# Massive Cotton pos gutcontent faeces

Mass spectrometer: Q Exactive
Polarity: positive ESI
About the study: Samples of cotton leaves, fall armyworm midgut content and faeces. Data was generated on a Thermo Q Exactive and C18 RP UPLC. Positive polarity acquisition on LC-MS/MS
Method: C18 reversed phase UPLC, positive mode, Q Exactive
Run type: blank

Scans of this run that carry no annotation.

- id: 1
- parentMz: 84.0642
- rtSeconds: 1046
57.054[999]
56.050[769]
84.064[600]
67.030[26]

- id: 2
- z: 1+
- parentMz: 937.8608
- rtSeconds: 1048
937.862[999]
229.002[871]
214.986[402]
213.007[339]
197.012[223]
210.991[158]
194.996[145]
198.991[130]
196.975[93]
247.012[75]
230.981[66]
435.278[61]
232.997[60]
252.017[60]
180.980[54]
449.293[49]
179.001[49]
593.276[48]

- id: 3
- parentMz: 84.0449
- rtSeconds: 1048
84.045[999]
57.054[345]
56.050[299]

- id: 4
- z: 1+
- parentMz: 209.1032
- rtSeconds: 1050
192.069[999]
173.074[571]
72.045[529]
120.048[284]
191.085[255]
138.058[213]
164.074[83]
181.100[75]
96.996[75]
146.063[55]
117.960[53]
150.022[43]
78.985[36]
145.079[35]
163.098[34]
163.090[22]

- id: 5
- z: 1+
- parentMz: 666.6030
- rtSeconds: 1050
171.014[999]
153.003[450]
391.306[300]
643.587[255]
155.019[221]
137.008[179]
194.030[86]
414.322[41]
178.035[39]
389.290[37]
121.014[30]
162.040[25]
625.575[23]
407.301[22]

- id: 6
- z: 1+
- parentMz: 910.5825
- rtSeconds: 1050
870.565[999]
592.267[506]
531.239[405]
533.255[389]
910.589[389]
459.218[388]
519.240[371]
591.261[223]
632.285[216]
460.225[170]
572.267[163]
520.246[143]
548.279[80]
560.241[75]
631.278[73]
492.250[65]
532.247[61]
503.244[59]

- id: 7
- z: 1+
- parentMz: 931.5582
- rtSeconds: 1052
625.266[999]
593.239[728]
903.563[446]
565.245[300]
597.271[278]
607.255[184]
537.251[172]
547.235[160]
653.260[139]
885.547[125]
575.229[94]
606.246[87]
267.149[84]
253.134[82]
621.234[79]
582.247[77]
931.570[74]
549.248[66]

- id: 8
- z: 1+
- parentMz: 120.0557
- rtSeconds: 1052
120.056[999]
93.045[132]
80.038[74]
79.030[61]

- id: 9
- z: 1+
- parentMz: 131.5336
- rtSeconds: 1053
88.005[999]
79.000[345]
115.964[151]
111.021[66]
97.010[49]
97.052[40]
54.075[38]
75.051[37]
116.972[36]
78.072[34]

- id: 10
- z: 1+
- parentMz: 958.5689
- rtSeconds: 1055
886.560[999]
623.250[687]
608.264[525]
607.257[365]
591.222[302]
535.235[221]
549.249[211]
624.257[208]
902.556[204]
563.230[179]
595.258[165]
547.235[161]
565.246[146]
475.212[133]
872.577[130]
901.547[111]
551.230[109]
575.227[104]

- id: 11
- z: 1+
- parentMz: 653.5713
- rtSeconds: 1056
653.572[999]
185.030[319]
167.019[183]
169.035[128]
171.014[109]
153.004[86]
151.024[41]
137.008[38]
155.019[32]
635.526[20]
419.300[14]
407.301[12]
401.289[12]
194.030[11]
389.291[11]
126.146[8]
175.061[8]
189.076[7]

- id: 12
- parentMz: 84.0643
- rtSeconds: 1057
57.054[999]
56.050[816]
84.064[505]

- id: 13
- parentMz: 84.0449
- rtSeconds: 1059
84.045[999]
57.054[336]
56.050[270]

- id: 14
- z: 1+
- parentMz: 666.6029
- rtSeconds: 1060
171.014[999]
153.003[592]
391.306[331]
643.587[281]
155.019[257]
137.009[224]
194.030[76]
121.014[49]
389.290[40]
178.035[39]
414.322[38]
625.577[35]
162.040[31]
407.301[30]

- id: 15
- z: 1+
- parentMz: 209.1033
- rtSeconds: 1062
192.069[999]
173.074[595]
72.045[532]
120.048[265]
191.085[264]
138.058[223]
164.074[90]
96.996[74]
181.101[67]
163.098[61]
117.960[51]
146.063[47]
150.022[43]
78.985[40]
164.082[34]
145.079[27]

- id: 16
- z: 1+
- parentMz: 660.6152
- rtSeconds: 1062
171.014[999]
643.588[743]
153.004[518]
391.306[399]
137.009[249]
155.019[199]
194.030[112]
178.035[52]
121.014[48]
225.118[39]
143.101[38]
407.302[37]
411.286[37]
510.002[36]
483.475[34]
260.067[33]
552.215[33]

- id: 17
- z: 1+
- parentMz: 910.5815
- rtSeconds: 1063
870.565[999]
592.268[432]
531.240[408]
519.240[365]
533.255[354]
910.588[342]
459.218[265]
632.287[213]
591.262[210]
572.264[161]
520.248[118]
460.225[106]
548.278[92]
631.278[81]
492.252[80]
560.241[66]
461.234[54]
313.274[50]

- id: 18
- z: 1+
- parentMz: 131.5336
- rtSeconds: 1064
88.005[999]
79.000[280]
115.964[135]
111.021[52]
97.010[51]
116.972[49]
116.881[31]

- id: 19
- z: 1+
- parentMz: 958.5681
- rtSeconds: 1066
886.560[999]
623.250[649]
607.257[426]
608.265[400]
591.224[313]
549.251[223]
624.258[221]
535.234[207]
902.556[178]
595.257[144]
563.229[135]
575.230[127]
565.247[122]
475.213[113]
547.234[110]
873.556[97]
579.260[95]
680.270[78]

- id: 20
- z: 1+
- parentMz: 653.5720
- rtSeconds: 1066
653.572[999]
185.030[327]
167.019[157]
171.014[124]
169.035[121]
153.003[83]
137.008[40]
155.019[30]
151.024[29]
419.301[24]
635.523[11]
194.030[11]
149.009[11]
191.055[7]
57.070[7]
97.102[7]
648.127[7]
189.076[7]

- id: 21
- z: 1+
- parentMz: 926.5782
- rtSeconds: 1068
886.560[999]
608.263[574]
648.282[536]
926.578[492]
607.256[330]
533.256[290]
870.564[270]
549.250[245]
593.279[217]
592.269[212]
616.255[178]
519.240[165]
871.569[148]
588.260[142]
535.233[134]
531.239[132]
579.259[105]
547.236[99]

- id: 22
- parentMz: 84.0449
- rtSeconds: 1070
84.045[999]
57.054[389]
56.050[300]

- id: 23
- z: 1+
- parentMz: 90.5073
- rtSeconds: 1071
58.029[999]
72.045[980]
59.037[267]
60.045[158]

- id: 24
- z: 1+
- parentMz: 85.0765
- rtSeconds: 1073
85.077[999]
68.050[190]
58.066[116]

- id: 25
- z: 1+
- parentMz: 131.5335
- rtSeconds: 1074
88.005[999]
79.000[266]
115.964[141]
97.010[80]
111.020[69]
128.167[32]
108.940[32]
113.062[29]

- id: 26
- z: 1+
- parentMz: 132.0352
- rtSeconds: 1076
88.005[999]
89.003[654]
79.000[144]
97.010[140]
115.964[139]
111.021[133]
79.997[127]
112.018[113]
98.008[78]
117.960[61]
100.014[42]
116.972[31]
91.009[25]
105.045[20]
81.876[20]

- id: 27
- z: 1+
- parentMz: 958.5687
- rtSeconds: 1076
886.560[999]
623.250[545]
608.264[399]
591.223[373]
607.256[349]
624.258[168]
595.257[161]
549.251[155]
902.556[154]
535.234[141]
547.234[133]
565.244[106]
563.228[104]
475.212[103]
901.542[94]
519.240[76]
873.548[76]
575.229[75]

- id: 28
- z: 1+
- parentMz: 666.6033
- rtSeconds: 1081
171.014[999]
153.003[657]
391.306[397]
643.587[338]
137.008[290]
155.019[245]
194.030[77]
121.014[51]
389.290[46]
414.322[39]
178.035[37]
625.576[33]
407.301[27]
162.040[27]

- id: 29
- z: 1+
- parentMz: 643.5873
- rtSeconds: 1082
171.014[999]
153.003[450]
643.587[371]
391.306[335]
155.019[255]
137.009[192]
194.030[89]
602.488[72]
121.014[64]
178.035[52]
389.290[50]
229.002[36]
414.322[35]
625.579[33]
407.301[29]
214.986[24]
162.040[21]
213.006[20]

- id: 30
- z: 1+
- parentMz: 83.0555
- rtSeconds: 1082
57.054[999]
56.050[736]

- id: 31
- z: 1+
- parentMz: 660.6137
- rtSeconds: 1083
171.014[999]
643.587[660]
153.004[535]
391.305[345]
137.009[232]
155.019[201]
194.030[81]
389.289[67]
625.580[55]
263.204[48]
414.323[46]
655.989[45]
303.009[44]
178.036[44]
297.295[43]
403.457[39]
62.076[39]
92.879[38]

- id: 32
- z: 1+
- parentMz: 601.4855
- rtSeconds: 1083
229.002[999]
601.486[994]
213.006[426]
214.986[412]
197.012[285]
210.991[216]
198.991[150]
194.996[138]
281.106[138]
267.090[131]
196.975[126]
247.012[83]
179.001[81]
252.017[77]
283.085[74]
230.981[64]
297.101[63]
180.980[62]

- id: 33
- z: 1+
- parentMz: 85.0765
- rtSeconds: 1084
85.077[999]
68.050[159]
58.066[79]
58.030[16]

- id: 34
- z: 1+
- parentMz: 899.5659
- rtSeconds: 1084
621.271[999]
899.568[831]
547.234[202]
606.247[149]
578.254[100]
590.252[91]
605.237[68]
561.251[52]
530.232[46]
531.240[41]
589.246[33]
519.241[28]
563.227[25]
546.227[23]
500.222[23]

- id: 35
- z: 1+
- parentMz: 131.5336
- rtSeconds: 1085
88.005[999]
79.000[270]
115.964[142]
111.021[74]
97.010[67]

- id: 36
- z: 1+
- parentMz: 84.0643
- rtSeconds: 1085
57.054[999]
56.050[755]
84.064[610]

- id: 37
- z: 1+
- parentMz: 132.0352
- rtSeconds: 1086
88.005[999]
89.003[628]
78.999[211]
97.010[162]
115.964[162]
111.021[154]
112.018[147]
117.960[113]
79.997[108]
98.008[91]
116.972[47]
91.009[31]
105.045[30]
67.914[22]
71.920[21]

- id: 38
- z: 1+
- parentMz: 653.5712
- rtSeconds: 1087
653.572[999]
185.030[257]
167.019[134]
171.014[115]
169.035[89]
153.004[61]
155.019[35]
151.024[29]
137.009[28]
635.528[19]
407.300[15]
419.300[14]
401.290[12]
178.035[8]
389.291[8]
237.097[8]
323.241[7]
121.013[6]

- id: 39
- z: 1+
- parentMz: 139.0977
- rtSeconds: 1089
139.098[999]
122.072[336]
97.076[271]
98.072[148]
96.081[145]
96.056[106]
56.050[101]
97.064[99]
122.097[91]
112.087[82]
70.066[80]
94.066[78]
71.061[70]
72.082[60]
122.080[60]
80.050[57]
107.061[49]
83.061[47]

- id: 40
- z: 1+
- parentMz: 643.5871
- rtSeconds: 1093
171.014[999]
153.003[397]
391.306[290]
643.588[282]
137.008[206]
155.019[202]
194.030[89]
602.488[68]
178.035[48]
414.321[44]
121.014[40]
229.002[36]
162.040[22]
389.291[22]

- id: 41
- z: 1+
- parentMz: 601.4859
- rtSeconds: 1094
601.486[999]
229.002[797]
214.986[405]
213.006[361]
197.012[232]
194.996[166]
210.991[158]
198.991[141]
267.090[114]
196.975[107]
281.105[103]
230.981[83]
247.011[75]
283.085[75]
180.980[73]
232.997[70]
179.001[67]
297.101[60]

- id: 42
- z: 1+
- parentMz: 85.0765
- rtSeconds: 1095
85.077[999]
68.050[171]
58.066[106]
57.045[24]

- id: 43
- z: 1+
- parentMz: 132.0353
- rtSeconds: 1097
88.005[999]
89.002[659]
79.997[166]
112.018[144]
79.000[140]
111.021[134]
97.010[131]
115.964[128]
117.960[116]
98.008[104]
100.014[62]
116.972[42]
91.030[36]
105.045[35]

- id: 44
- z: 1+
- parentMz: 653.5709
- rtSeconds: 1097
653.572[999]
185.030[357]
167.019[201]
171.014[132]
169.035[115]
153.004[92]
151.024[53]
137.009[51]
155.019[39]
401.290[16]
635.526[15]
149.009[15]
194.030[14]
419.301[13]
407.301[11]
205.072[10]
118.998[10]
175.061[10]

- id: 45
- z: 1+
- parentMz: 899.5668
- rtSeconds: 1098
621.271[999]
899.568[802]
547.235[192]
606.246[150]
578.252[138]
590.255[83]
605.240[71]
561.250[58]
531.240[43]
563.230[31]
501.230[27]
517.223[26]
519.242[25]
530.231[25]

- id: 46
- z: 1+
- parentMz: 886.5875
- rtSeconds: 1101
549.274[999]
886.583[666]
548.269[428]
608.291[340]
827.570[201]
476.246[112]
607.253[110]
547.234[70]
534.251[59]
520.236[39]
535.232[21]
475.208[21]
462.230[21]
461.222[21]

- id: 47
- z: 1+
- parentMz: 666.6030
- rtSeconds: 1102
171.014[999]
153.003[600]
391.306[317]
643.587[278]
137.009[259]
155.019[247]
194.030[68]
121.014[52]
178.035[42]
389.290[41]
414.322[34]
407.301[29]
162.040[28]
625.577[26]

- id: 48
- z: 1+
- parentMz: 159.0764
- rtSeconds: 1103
71.061[999]
113.071[390]
118.040[186]
132.056[170]
66.034[137]
72.045[85]
87.056[74]
91.030[48]
136.051[46]
88.059[43]
117.960[40]
105.045[34]
83.061[31]
117.066[27]
85.076[25]
128.840[23]
61.029[22]
100.076[20]

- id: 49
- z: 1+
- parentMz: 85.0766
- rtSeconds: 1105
85.077[999]
68.050[164]
58.066[95]
57.045[21]
51.895[18]

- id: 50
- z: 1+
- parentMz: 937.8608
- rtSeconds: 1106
937.861[999]
229.001[955]
214.986[454]
213.006[382]
197.012[251]
210.991[170]
198.991[157]
194.996[154]
196.975[110]
247.012[91]
230.981[74]
180.980[72]
435.278[67]
179.001[65]
252.017[65]
232.996[61]
449.293[55]
236.022[43]

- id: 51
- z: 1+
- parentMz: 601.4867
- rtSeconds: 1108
601.486[999]
229.001[776]
214.986[399]
213.006[307]
197.012[210]
210.991[161]
198.991[130]
196.975[128]
281.105[124]
194.996[113]
267.090[112]
283.085[77]
247.012[66]
252.018[58]
232.997[53]
230.981[50]
180.981[49]
297.100[49]

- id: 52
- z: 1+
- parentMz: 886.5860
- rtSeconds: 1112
549.274[999]
886.583[563]
548.269[414]
608.291[317]
827.570[188]
476.245[122]
607.253[95]
534.252[66]
547.234[61]
520.236[42]
462.229[21]

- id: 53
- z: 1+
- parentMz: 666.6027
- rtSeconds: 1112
171.014[999]
153.003[478]
391.306[306]
643.587[262]
155.019[238]
137.008[184]
194.030[94]
178.035[44]
414.322[40]
389.290[37]
121.014[33]
625.576[25]
162.040[23]
407.301[22]

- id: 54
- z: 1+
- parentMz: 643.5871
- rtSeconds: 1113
171.014[999]
153.004[499]
643.588[441]
391.305[307]
155.019[275]
137.009[249]
602.490[138]
194.030[105]
178.035[65]
121.014[62]
414.322[53]
389.290[40]
373.987[28]
110.078[25]
251.816[25]
98.108[24]

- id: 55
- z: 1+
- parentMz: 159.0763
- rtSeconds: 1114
71.061[999]
113.071[333]
118.040[195]
132.056[154]
66.035[110]
72.045[84]
136.051[44]
87.056[44]
83.061[37]
105.045[37]
91.030[36]
88.059[33]
117.066[26]
99.056[25]

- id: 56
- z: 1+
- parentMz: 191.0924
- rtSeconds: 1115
149.082[999]
191.093[246]
150.103[187]
148.087[159]
109.076[132]
108.056[126]
174.103[101]
111.092[95]
150.066[88]
122.072[88]
71.061[82]
150.086[81]
167.055[80]
97.076[65]
83.061[61]
168.055[55]
81.045[52]
136.087[51]

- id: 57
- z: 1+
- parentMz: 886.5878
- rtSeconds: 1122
549.274[999]
886.581[587]
548.272[333]
608.286[259]
827.569[207]
607.253[179]
547.235[122]
476.246[112]
534.254[51]
475.210[42]
548.234[42]
520.238[41]
579.263[29]
535.234[29]
519.241[23]
591.261[23]
575.232[21]
580.266[21]

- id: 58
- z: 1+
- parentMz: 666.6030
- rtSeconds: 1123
171.014[999]
153.003[580]
391.306[287]
155.019[245]
643.587[239]
137.009[226]
194.030[75]
178.035[42]
121.014[41]
389.290[36]
414.322[36]
162.040[27]
625.577[21]
407.301[21]

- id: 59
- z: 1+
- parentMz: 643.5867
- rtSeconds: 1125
171.014[999]
153.003[508]
643.589[288]
391.306[270]
137.009[200]
155.019[175]
602.488[134]
194.030[84]
389.291[47]
178.035[44]
324.872[41]
229.001[37]
214.986[35]
221.011[34]
227.778[33]
121.014[33]
639.243[33]
87.029[32]

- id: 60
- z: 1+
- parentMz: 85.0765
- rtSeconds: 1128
85.077[999]
68.050[177]
58.066[65]
57.045[32]
53.032[26]

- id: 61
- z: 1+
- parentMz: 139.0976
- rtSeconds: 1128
139.098[999]
122.072[253]
97.076[188]
96.081[140]
98.072[106]
97.064[98]
56.050[80]
112.087[75]
70.066[72]
96.056[68]
83.061[67]
95.061[66]
122.097[63]
81.045[57]
98.080[53]
94.066[49]
122.080[49]
57.045[48]

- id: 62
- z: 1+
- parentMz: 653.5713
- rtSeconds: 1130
653.572[999]
185.030[338]
167.019[186]
169.035[123]
171.014[119]
153.003[95]
151.024[59]
137.009[53]
155.019[34]
401.291[18]
419.300[16]
207.087[14]
407.301[14]
635.527[13]
323.240[13]
69.070[11]
193.071[10]
189.076[9]

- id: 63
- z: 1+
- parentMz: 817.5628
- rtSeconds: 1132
539.266[999]
817.563[481]
538.257[349]
465.229[93]
451.213[61]
466.234[54]
510.227[31]
495.275[31]
477.265[23]
521.256[21]

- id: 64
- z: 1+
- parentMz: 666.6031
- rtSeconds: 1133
171.014[999]
153.003[448]
391.306[295]
643.587[273]
155.019[229]
137.009[169]
194.030[90]
178.035[44]
414.322[43]
389.290[38]
121.014[29]
625.576[29]
407.301[24]
162.040[24]

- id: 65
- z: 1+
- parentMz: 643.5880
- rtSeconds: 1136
171.014[999]
153.003[475]
643.588[428]
391.306[371]
155.019[246]
137.009[240]
602.487[170]
194.030[112]
229.002[84]
414.323[70]
625.572[52]
533.180[47]
186.980[47]
575.646[46]
347.252[44]
239.901[43]
383.983[43]
176.020[39]

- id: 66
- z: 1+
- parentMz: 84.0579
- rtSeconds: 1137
57.054[999]
56.050[563]
84.056[277]

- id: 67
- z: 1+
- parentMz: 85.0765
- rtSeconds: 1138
85.077[999]
68.050[149]
58.066[99]
56.050[14]
76.910[14]

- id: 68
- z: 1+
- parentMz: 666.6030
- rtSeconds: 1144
171.014[999]
153.003[467]
391.306[316]
643.588[296]
155.019[233]
137.009[206]
194.030[95]
414.322[48]
178.035[48]
121.014[42]
389.290[41]
162.040[29]
625.577[24]
407.301[23]

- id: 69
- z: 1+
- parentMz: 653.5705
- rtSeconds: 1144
653.572[999]
185.030[381]
167.019[241]
169.035[153]
171.014[127]
153.003[105]
151.024[63]
137.009[53]
155.019[39]
635.527[19]
194.030[16]
419.302[15]
401.290[13]
407.301[12]
121.014[11]
207.087[10]
205.072[10]
189.076[9]

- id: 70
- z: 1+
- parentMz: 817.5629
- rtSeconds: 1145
539.265[999]
817.563[520]
538.257[335]
465.228[82]
466.236[57]
451.213[55]
477.265[32]
521.256[24]
510.225[22]
495.277[20]

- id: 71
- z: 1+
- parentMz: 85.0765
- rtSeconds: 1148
85.077[999]
68.050[155]
58.066[96]
75.893[15]
56.050[14]

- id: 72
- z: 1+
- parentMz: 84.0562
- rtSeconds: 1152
57.054[999]
56.050[615]
84.056[328]
67.030[21]

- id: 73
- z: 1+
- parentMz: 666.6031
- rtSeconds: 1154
171.014[999]
153.003[421]
391.306[323]
643.587[296]
155.019[210]
137.009[197]
194.030[97]
178.035[45]
414.322[45]
121.014[45]
389.290[43]
625.576[24]
407.301[24]
162.040[23]

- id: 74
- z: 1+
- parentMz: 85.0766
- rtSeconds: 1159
85.077[999]
68.050[169]
58.066[102]
56.050[21]
74.071[19]
